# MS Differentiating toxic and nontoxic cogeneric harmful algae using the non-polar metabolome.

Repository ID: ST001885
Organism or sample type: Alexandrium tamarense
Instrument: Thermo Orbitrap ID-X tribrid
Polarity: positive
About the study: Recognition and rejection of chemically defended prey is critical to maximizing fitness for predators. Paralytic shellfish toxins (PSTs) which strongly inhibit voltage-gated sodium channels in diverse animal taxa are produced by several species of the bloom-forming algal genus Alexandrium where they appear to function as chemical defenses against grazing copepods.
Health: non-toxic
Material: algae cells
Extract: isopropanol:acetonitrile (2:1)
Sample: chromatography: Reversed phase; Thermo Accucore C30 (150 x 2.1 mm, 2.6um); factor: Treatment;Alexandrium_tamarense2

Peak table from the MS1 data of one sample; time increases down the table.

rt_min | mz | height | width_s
1.80 | 426.394 | 6.6e5 | 4
1.80 | 339.289 | 6.5e5 | 3
1.80 | 680.379 | 6.3e5 | 7
1.81 | 790.552 | 1.6e6 | 3
1.81 | 834.579 | 7.7e5 | 3
1.82 | 544.363 | 3.5e6 | 3
1.82 | 612.411 | 7.4e5 | 4
1.83 | 746.526 | 3.0e6 | 3
1.84 | 564.389 | 9.7e5 | 4
1.84 | 291.232 | 8.2e5 | 4
1.85 | 448.290 | 3.8e6 | 3
1.85 | 425.215 | 1.1e6 | 3
1.85 | 679.276 | 7.9e5 | 3
1.85 | 574.326 | 7.0e5 | 3
1.85 | 669.340 | 6.4e5 | 9
1.85 | 414.358 | 6.0e5 | 4
1.86 | 403.233 | 1.7e6 | 3
1.86 | 490.338 | 6.7e5 | 3
1.86 | 284.331 | 6.6e5 | 3
1.87 | 598.452 | 7.7e5 | 3
1.87 | 575.376 | 5.8e5 | 4
1.88 | 554.426 | 1.1e6 | 3
1.89 | 307.227 | 3.9e6 | 3
1.89 | 352.285 | 1.6e6 | 4
1.89 | 512.356 | 1.5e6 | 3
1.89 | 487.324 | 1.5e6 | 3
1.89 | 510.400 | 1.4e6 | 3
1.89 | 531.350 | 1.2e6 | 3
1.89 | 722.505 | 1.0e6 | 3
1.89 | 766.531 | 8.6e5 | 3
1.89 | 275.201 | 7.9e5 | 4
1.90 | 534.400 | 2.8e6 | 3
1.90 | 466.374 | 2.0e6 | 3
1.90 | 443.298 | 1.6e6 | 3
1.90 | 712.442 | 1.3e6 | 6
1.90 | 678.479 | 1.1e6 | 3
1.90 | 641.188 | 3.9e6 | 3
1.90 | 394.316 | 2.3e6 | 3
1.90 | 422.348 | 1.5e6 | 4
1.90 | 399.272 | 1.2e6 | 3
1.90 | 227.201 | 1.1e6 | 2
1.90 | 377.290 | 1.0e6 | 4
1.90 | 701.246 | 6.4e5 | 3
1.91 | 634.452 | 1.3e6 | 3
1.91 | 825.557 | 6.6e5 | 6
1.91 | 297.242 | 6.2e5 | 3
1.92 | 590.426 | 1.3e6 | 3
1.93 | 702.442 | 3.1e6 | 3
1.93 | 546.400 | 1.3e6 | 4
1.93 | 730.474 | 1.3e6 | 3
1.93 | 707.398 | 9.4e5 | 3
1.93 | 647.175 | 8.0e5 | 4
1.93 | 642.220 | 6.3e5 | 3
1.94 | 607.183 | 4.0e6 | 3
1.94 | 685.251 | 1.9e6 | 4
1.94 | 625.193 | 1.1e6 | 4
1.94 | 581.399 | 1.1e6 | 5
1.94 | 360.362 | 9.6e5 | 3
1.94 | 391.263 | 8.8e5 | 3
1.94 | 1249.379 | 6.1e5 | 3
1.95 | 442.389 | 1.1e6 | 4
1.95 | 502.374 | 9.5e5 | 4
1.95 | 556.384 | 9.3e5 | 3
1.96 | 458.348 | 7.4e5 | 3
1.96 | 400.342 | 6.2e5 | 6
1.97 | 414.321 | 4.4e6 | 3
1.97 | 504.389 | 3.1e6 | 3
1.97 | 456.368 | 2.0e6 | 3
1.97 | 470.384 | 1.4e6 | 3
1.97 | 369.264 | 1.0e6 | 3
1.97 | 337.237 | 9.8e5 | 3
1.97 | 656.416 | 7.4e5 | 3
1.97 | 341.247 | 6.7e5 | 9
1.98 | 325.358 | 1.0e6 | 3
1.98 | 357.242 | 1.0e6 | 6
1.98 | 386.290 | 9.5e5 | 3
1.98 | 402.300 | 7.1e5 | 3
2.00 | 590.390 | 1.6e6 | 3
2.01 | 1001.722 | 3.4e6 | 3
2.01 | 840.478 | 1.1e6 | 3
2.02 | 963.567 | 4.1e6 | 3
2.02 | 630.379 | 1.1e6 | 4
2.02 | 570.358 | 9.4e5 | 4
2.02 | 571.342 | 8.6e5 | 5
2.02 | 173.449 | 6.4e5 | 5
2.03 | 648.891 | 4.1e6 | 3
2.03 | 1278.745 | 3.6e6 | 3
2.03 | 535.321 | 2.4e6 | 4
2.03 | 712.463 | 7.2e5 | 4
2.03 | 1279.247 | 6.2e5 | 3
2.03 | 517.310 | 6.1e5 | 4
2.04 | 574.395 | 2.9e6 | 7
2.04 | 602.426 | 1.1e6 | 6
2.05 | 688.521 | 9.4e5 | 3
2.05 | 604.406 | 9.4e5 | 3
2.05 | 732.547 | 6.6e5 | 3
2.05 | 1306.776 | 6.1e5 | 4
2.06 | 644.494 | 1.2e6 | 3
2.06 | 719.471 | 6.8e5 | 3
2.07 | 309.242 | 1.6e6 | 5
2.07 | 615.404 | 9.6e5 | 3
2.08 | 600.468 | 1.5e6 | 3
2.08 | 588.411 | 1.5e6 | 4
2.08 | 391.263 | 9.1e5 | 3
2.09 | 516.389 | 1.8e6 | 3
2.09 | 556.442 | 1.5e6 | 3
2.09 | 385.342 | 6.3e5 | 2
2.10 | 285.290 | 4.4e6 | 3
2.10 | 512.416 | 1.9e6 | 3
2.10 | 589.319 | 1.6e6 | 3
2.10 | 587.321 | 1.4e6 | 3
2.10 | 671.272 | 6.5e5 | 4
2.11 | 746.520 | 4.6e6 | 3
2.11 | 641.188 | 1.4e6 | 3
2.11 | 701.246 | 1.3e6 | 4
2.11 | 532.384 | 8.8e5 | 3
2.11 | 616.407 | 6.1e5 | 14
2.12 | 626.426 | 2.4e6 | 4
2.12 | 468.389 | 1.6e6 | 3
2.12 | 635.466 | 1.3e6 | 2
2.12 | 653.477 | 7.3e5 | 2
2.12 | 600.411 | 6.7e5 | 6
2.12 | 630.511 | 6.0e5 | 3
2.13 | 424.363 | 1.7e6 | 3
2.13 | 735.498 | 1.1e6 | 2
2.13 | 429.319 | 7.8e5 | 3
2.13 | 774.515 | 1.4e6 | 3
2.13 | 774.558 | 1.2e6 | 3
2.13 | 363.311 | 9.0e5 | 3
2.13 | 632.395 | 8.6e5 | 3
2.13 | 886.567 | 6.7e5 | 3
2.13 | 385.292 | 6.4e5 | 3
2.14 | 730.531 | 2.2e6 | 3
2.14 | 618.379 | 1.7e6 | 3
2.14 | 548.301 | 1.4e6 | 3
2.14 | 380.337 | 1.3e6 | 3
2.14 | 835.529 | 1.1e6 | 3
2.14 | 696.447 | 1.0e6 | 5
2.14 | 531.274 | 1.0e6 | 3
2.14 | 930.579 | 9.8e5 | 3
2.14 | 576.332 | 8.8e5 | 3
2.14 | 473.779 | 7.9e5 | 3
2.14 | 596.416 | 7.6e5 | 3
2.14 | 474.778 | 6.7e5 | 3
2.14 | 696.468 | 6.4e5 | 3
2.14 | 854.542 | 6.3e5 | 3
2.15 | 425.266 | 5.2e6 | 2
2.15 | 420.311 | 5.1e6 | 3
2.15 | 686.505 | 3.5e6 | 3
2.15 | 403.284 | 2.6e6 | 3
2.15 | 870.572 | 1.5e6 | 3
2.15 | 1055.622 | 1.3e6 | 2
2.15 | 319.284 | 8.0e5 | 3
2.15 | 590.351 | 7.8e5 | 3
2.15 | 830.574 | 6.9e5 | 3
2.15 | 544.385 | 6.5e5 | 4
2.15 | 381.336 | 6.5e5 | 3
2.15 | 523.795 | 6.2e5 | 3
2.16 | 642.479 | 5.2e6 | 3
2.16 | 732.484 | 5.2e6 | 3
2.16 | 1278.745 | 3.7e6 | 2
2.16 | 654.458 | 1.9e6 | 3
2.16 | 480.787 | 1.5e6 | 3
2.16 | 1283.701 | 1.5e6 | 2
2.16 | 481.786 | 1.4e6 | 3
2.16 | 842.542 | 1.0e6 | 2
2.16 | 535.321 | 1.0e6 | 3
2.16 | 630.379 | 1.0e6 | 3
2.16 | 704.452 | 9.6e5 | 3
2.16 | 530.803 | 9.5e5 | 3
2.16 | 531.802 | 8.9e5 | 3
2.16 | 675.401 | 8.7e5 | 3
2.16 | 755.521 | 7.2e5 | 2
2.16 | 311.237 | 7.0e5 | 3
2.16 | 660.429 | 6.3e5 | 3
2.16 | 859.449 | 6.3e5 | 3
2.17 | 487.795 | 1.7e6 | 4
2.17 | 488.794 | 1.4e6 | 3
2.17 | 537.811 | 1.2e6 | 3
2.17 | 352.321 | 1.0e6 | 7
2.17 | 571.342 | 8.7e5 | 3
2.17 | 409.379 | 8.6e5 | 3
2.17 | 790.589 | 6.1e5 | 3
2.17 | 312.363 | 5.9e5 | 3
2.18 | 637.306 | 2.1e6 | 3
2.18 | 538.810 | 1.3e6 | 3
2.18 | 504.390 | 8.7e5 | 4
2.18 | 746.563 | 8.6e5 | 3
2.18 | 510.364 | 6.6e5 | 3
2.18 | 603.408 | 6.5e5 | 3
2.18 | 758.520 | 6.0e5 | 4
2.19 | 554.426 | 5.2e6 | 3
2.19 | 980.558 | 3.9e6 | 5
2.19 | 656.452 | 3.7e6 | 3
2.19 | 435.395 | 1.6e6 | 4
2.19 | 353.389 | 1.4e6 | 3
2.19 | 642.458 | 1.3e6 | 4
2.19 | 962.547 | 1.2e6 | 3
2.19 | 702.536 | 1.2e6 | 3
2.19 | 546.400 | 1.0e6 | 3
2.19 | 965.566 | 9.9e5 | 4
2.19 | 559.382 | 7.8e5 | 3
2.19 | 864.583 | 6.9e5 | 3
2.20 | 510.400 | 2.5e6 | 3
2.20 | 609.198 | 1.8e6 | 4
2.20 | 669.256 | 1.4e6 | 4
2.20 | 758.472 | 1.4e6 | 3
2.20 | 658.510 | 1.2e6 | 3
2.20 | 985.513 | 6.8e5 | 6
2.20 | 424.264 | 6.6e5 | 3
2.21 | 311.258 | 4.8e6 | 3
2.21 | 516.389 | 1.4e6 | 4
2.21 | 844.557 | 1.3e6 | 3
2.21 | 515.355 | 8.4e5 | 3
2.21 | 279.232 | 8.2e5 | 3
2.21 | 623.178 | 6.6e5 | 4
2.21 | 523.374 | 6.1e5 | 3
2.22 | 868.509 | 2.1e6 | 3
2.22 | 466.374 | 1.9e6 | 3
2.22 | 351.253 | 1.8e6 | 4
2.22 | 614.484 | 1.6e6 | 4
2.22 | 615.404 | 1.5e6 | 6
2.22 | 356.316 | 1.4e6 | 3
2.22 | 640.204 | 1.1e6 | 4
2.22 | 862.568 | 8.2e5 | 14
2.22 | 471.329 | 7.6e5 | 3
2.22 | 878.563 | 6.6e5 | 8
2.23 | 526.431 | 1.9e6 | 3
2.23 | 570.458 | 1.7e6 | 3
2.23 | 422.348 | 7.9e5 | 3
2.23 | 918.573 | 6.4e5 | 9
2.23 | 820.557 | 6.4e5 | 5
2.23 | 883.613 | 6.1e5 | 3
2.24 | 666.458 | 2.3e6 | 3
2.24 | 912.568 | 7.7e5 | 4
2.24 | 1451.852 | 6.9e5 | 4
2.24 | 639.531 | 6.9e5 | 3
2.24 | 928.563 | 6.3e5 | 4
2.24 | 456.405 | 5.8e5 | 6
2.25 | 774.552 | 3.7e6 | 3
2.25 | 868.557 | 3.3e6 | 3
2.25 | 772.521 | 2.0e6 | 3
2.25 | 430.389 | 8.6e5 | 4
2.25 | 914.599 | 8.1e5 | 4
2.25 | 936.583 | 7.2e5 | 6
2.25 | 736.499 | 6.8e5 | 3
2.25 | 1729.149 | 6.6e5 | 3
2.25 | 882.573 | 6.6e5 | 4
2.25 | 900.560 | 6.5e5 | 14
2.25 | 818.542 | 6.1e5 | 10
2.25 | 680.473 | 3.5e6 | 3
2.25 | 554.176 | 2.9e6 | 3
2.25 | 482.405 | 2.0e6 | 3
2.25 | 756.457 | 1.5e6 | 3
2.25 | 882.609 | 1.2e6 | 4
2.25 | 694.489 | 9.9e5 | 3
2.25 | 821.445 | 8.4e5 | 3
2.25 | 582.207 | 7.9e5 | 3
2.25 | 803.434 | 6.7e5 | 3
2.25 | 848.587 | 6.3e5 | 2
2.26 | 892.555 | 2.2e6 | 3
2.26 | 816.490 | 2.0e6 | 4
2.26 | 438.379 | 1.9e6 | 3
2.26 | 896.588 | 1.4e6 | 3
2.26 | 371.101 | 1.1e6 | 3
2.26 | 770.541 | 7.3e5 | 3
2.26 | 736.479 | 7.2e5 | 4
2.26 | 802.547 | 7.2e5 | 5
2.26 | 443.334 | 6.8e5 | 3
2.26 | 691.467 | 5.8e5 | 2
2.27 | 381.420 | 4.5e6 | 3
2.27 | 676.500 | 1.2e6 | 3
2.27 | 682.489 | 8.4e5 | 4
2.27 | 636.447 | 8.0e5 | 2
2.27 | 669.454 | 7.2e5 | 3
2.27 | 647.441 | 7.1e5 | 3
2.27 | 641.144 | 6.9e5 | 3
2.27 | 848.631 | 6.2e5 | 2
2.28 | 394.353 | 1.5e6 | 3
2.28 | 964.563 | 1.2e6 | 10
2.28 | 377.326 | 7.6e5 | 3
2.28 | 570.379 | 7.5e5 | 4
2.28 | 804.605 | 6.7e5 | 3
2.29 | 289.216 | 1.4e6 | 3
2.29 | 786.537 | 1.3e6 | 3
2.29 | 760.578 | 8.2e5 | 4
2.29 | 625.428 | 8.0e5 | 3
2.29 | 350.327 | 7.4e5 | 2
2.30 | 1008.589 | 4.4e6 | 5
2.30 | 818.505 | 4.1e6 | 4
2.30 | 487.795 | 1.6e6 | 3
2.30 | 488.794 | 1.4e6 | 3
2.30 | 716.552 | 8.7e5 | 4
2.30 | 603.415 | 7.3e5 | 4
2.30 | 333.300 | 6.9e5 | 3
2.30 | 407.436 | 6.2e5 | 4
2.31 | 502.810 | 3.5e6 | 3
2.31 | 501.811 | 3.2e6 | 3
2.31 | 494.803 | 3.0e6 | 3
2.31 | 772.536 | 2.4e6 | 4
2.31 | 495.802 | 2.4e6 | 3
2.31 | 800.495 | 1.7e6 | 4
2.31 | 672.526 | 1.4e6 | 3
2.31 | 790.547 | 1.4e6 | 3
2.31 | 823.461 | 1.1e6 | 4
2.31 | 990.578 | 1.0e6 | 4
2.31 | 798.481 | 9.2e5 | 6
2.31 | 685.500 | 8.7e5 | 3
2.31 | 581.401 | 8.4e5 | 4
2.31 | 784.468 | 7.8e5 | 2
2.31 | 714.390 | 7.6e5 | 3
2.32 | 540.387 | 3.0e6 | 2
2.32 | 427.303 | 2.3e6 | 3
2.32 | 805.450 | 1.8e6 | 4
2.32 | 992.594 | 1.4e6 | 10
2.32 | 620.393 | 1.2e6 | 4
2.32 | 353.341 | 1.2e6 | 3
2.32 | 1013.544 | 8.4e5 | 4
2.32 | 387.311 | 7.3e5 | 3
2.32 | 422.348 | 6.8e5 | 2
2.32 | 997.550 | 6.5e5 | 8
2.33 | 838.547 | 2.7e6 | 3
2.33 | 628.500 | 1.4e6 | 3
2.33 | 807.466 | 8.9e5 | 4
2.33 | 602.426 | 6.6e5 | 6
2.33 | 599.410 | 6.2e5 | 13
2.33 | 667.418 | 6.2e5 | 3
2.33 | 803.514 | 5.8e5 | 9
2.34 | 629.347 | 2.8e6 | 3
2.34 | 872.589 | 8.9e5 | 3
2.34 | 890.599 | 8.6e5 | 3
2.34 | 908.540 | 8.3e5 | 4
2.35 | 728.510 | 2.6e6 | 3
2.35 | 584.473 | 1.8e6 | 3
2.35 | 706.489 | 1.7e6 | 3
2.35 | 776.510 | 1.0e6 | 4
2.35 | 734.463 | 9.6e5 | 3
2.35 | 887.480 | 8.5e5 | 3
2.35 | 734.521 | 6.4e5 | 3
2.35 | 776.531 | 5.9e5 | 3
2.36 | 540.447 | 2.2e6 | 3
2.36 | 860.589 | 9.1e5 | 12
2.36 | 878.599 | 8.5e5 | 12
2.36 | 802.589 | 7.4e5 | 3
2.36 | 586.431 | 6.4e5 | 3
2.36 | 968.665 | 6.2e5 | 4
2.36 | 400.426 | 5.9e5 | 3
2.36 | 720.505 | 2.0e6 | 4
2.36 | 431.384 | 1.1e6 | 4
2.36 | 880.613 | 7.7e5 | 4
2.36 | 872.631 | 7.4e5 | 3
2.36 | 880.578 | 6.4e5 | 13
2.36 | 508.436 | 5.9e5 | 2
2.37 | 496.421 | 2.2e6 | 3
2.37 | 966.703 | 1.6e6 | 3
2.37 | 758.563 | 1.4e6 | 3
2.37 | 668.473 | 1.2e6 | 4
2.37 | 897.559 | 7.3e5 | 9
2.37 | 980.719 | 6.8e5 | 2
2.38 | 714.536 | 1.6e6 | 3
2.38 | 748.407 | 1.3e6 | 4
2.38 | 828.605 | 1.2e6 | 3
2.38 | 792.561 | 7.1e5 | 6
2.38 | 501.376 | 6.7e5 | 4
2.38 | 748.534 | 6.3e5 | 6
2.38 | 714.605 | 6.1e5 | 7
2.39 | 846.573 | 3.3e6 | 10
2.39 | 670.510 | 1.7e6 | 3
2.39 | 457.350 | 1.4e6 | 3
2.39 | 844.521 | 1.3e6 | 6
2.39 | 452.395 | 1.2e6 | 4
2.39 | 924.620 | 6.2e5 | 4
2.39 | 882.550 | 5.8e5 | 9
2.40 | 848.588 | 2.2e6 | 10
2.40 | 703.588 | 1.8e6 | 4
2.40 | 896.556 | 1.8e6 | 10
2.40 | 815.527 | 1.6e6 | 3
2.40 | 802.510 | 1.2e6 | 9
2.40 | 722.520 | 8.7e5 | 4
2.40 | 850.498 | 7.4e5 | 3
2.40 | 340.394 | 7.3e5 | 3
2.40 | 615.366 | 7.3e5 | 4
2.41 | 353.266 | 4.6e6 | 2
2.41 | 708.543 | 3.6e6 | 3
2.41 | 679.418 | 3.0e6 | 3
2.41 | 864.583 | 2.8e6 | 6
2.41 | 832.594 | 2.7e6 | 4
2.41 | 685.578 | 2.7e6 | 3
2.41 | 331.284 | 2.1e6 | 3
2.41 | 374.307 | 1.7e6 | 2
2.41 | 313.274 | 1.6e6 | 4
2.41 | 406.329 | 1.5e6 | 4
2.41 | 878.578 | 1.3e6 | 4
2.41 | 920.587 | 1.1e6 | 3
2.41 | 683.543 | 9.6e5 | 2
2.41 | 533.255 | 8.3e5 | 4
2.41 | 348.311 | 8.1e5 | 3
2.41 | 712.430 | 7.6e5 | 3
2.41 | 830.541 | 7.4e5 | 3
2.41 | 712.515 | 6.7e5 | 3
